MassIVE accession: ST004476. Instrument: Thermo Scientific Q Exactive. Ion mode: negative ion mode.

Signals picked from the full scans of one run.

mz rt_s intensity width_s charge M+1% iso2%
191.020 932 4.0e6 7 1 7 1
88.988 932 5.8e5 10 - - -
116.929 933 1.4e6 5 - - -
96.960 933 5.8e5 2 - - -
196.895 934 2.0e6 4 - - -
194.946 935 2.0e6 12 - - -
292.923 935 8.7e5 8 - - -
176.936 935 7.1e5 12 - - -
119.018 935 4.7e5 3 - - -
96.970 935 3.0e7 19 1 0 1
78.959 935 4.1e6 19 - - -
254.913 938 5.8e5 82 - - -
159.965 943 5.5e5 125 - - -
121.031 944 3.6e6 4 - - -
121.030 947 2.8e6 35 - - -
119.017 950 9.8e5 8 - - -
121.031 958 3.7e6 29 - - -
119.017 962 9.8e5 2 - - -
180.088 967 3.9e6 5 1 6 1
146.063 968 5.5e5 10 - - -
118.993 978 4.8e5 8 - - -
119.018 980 7.8e5 5 - - -
174.947 981 1.1e6 130 - - -
118.993 988 5.2e5 11 - - -
121.031 990 4.4e6 15 - - -
119.017 993 9.5e5 18 - - -
120.035 996 1.7e6 4 - - -
118.993 997 4.9e5 4 - - -
121.031 998 1.0e7 2 - - -
119.018 1002 9.5e5 6 - - -
119.018 1006 9.5e5 5 - - -
118.993 1011 4.8e5 3 - - -
119.018 1013 9.3e5 11 - - -
121.031 1015 1.2e7 2 1 2 1
130.087 1015 5.3e6 3 1 7 -
116.072 1015 3.3e6 3 1 5 -
118.993 1015 5.7e5 4 1 5 19
119.077 1016 4.8e5 2 - - -
119.018 1018 9.4e5 8 - - -
121.031 1021 4.1e6 4 - - -
119.077 1022 4.9e5 3 - - -
119.018 1022 9.1e5 5 - - -
119.018 1027 8.8e5 2 - - -
119.077 1030 5.0e5 4 - - -
78.959 1030 1.3e6 6 - - -
119.018 1031 9.6e5 7 - - -
121.031 1033 4.0e7 2 1 2 1
120.035 1033 9.2e6 2 - - -
162.077 1033 2.3e6 5 1 5 -
222.098 1033 8.1e5 5 - - -
124.040 1033 5.9e5 7 - - -
118.993 1033 4.7e5 8 1 7 45
130.087 1034 6.5e6 5 1 6 -
116.072 1034 3.7e6 14 1 5 -
121.031 1036 6.1e6 11 - - -
180.088 1036 5.8e6 11 - - -
146.063 1036 1.5e6 12 1 4 -
106.041 1036 6.5e5 2 - - -
78.959 1036 1.3e6 30 - - -
119.018 1042 8.7e5 3 - - -
118.993 1045 5.2e5 5 - - -
119.017 1046 9.5e5 3 - - -
121.031 1050 3.1e6 4 - - -
118.993 1051 5.1e5 5 - - -
121.031 1052 4.3e6 2 - - -
119.018 1052 7.9e5 4 - - -
119.077 1053 4.8e5 4 1 5 -
121.031 1056 7.4e6 2 - - -
119.018 1056 7.8e5 5 - - -
194.906 1058 2.9e6 111 - - -
272.883 1058 5.5e5 95 - - -
121.030 1061 1.7e6 8 - - -
118.993 1061 4.8e5 5 - - -
119.077 1065 5.0e5 7 1 5 -
121.031 1067 8.9e6 2 - - -
119.018 1067 9.4e5 2 - - -
235.953 1068 1.7e6 38 - - -
172.958 1075 7.0e5 40 - - -
94.981 1093 5.8e6 115 - - -
85.999 1103 3.1e6 50 - - -
105.989 1103 6.1e6 49 - - -
106.041 1112 6.7e5 14 - - -
116.929 1114 1.5e6 49 - - -
106.041 1177 7.7e5 2 - - -
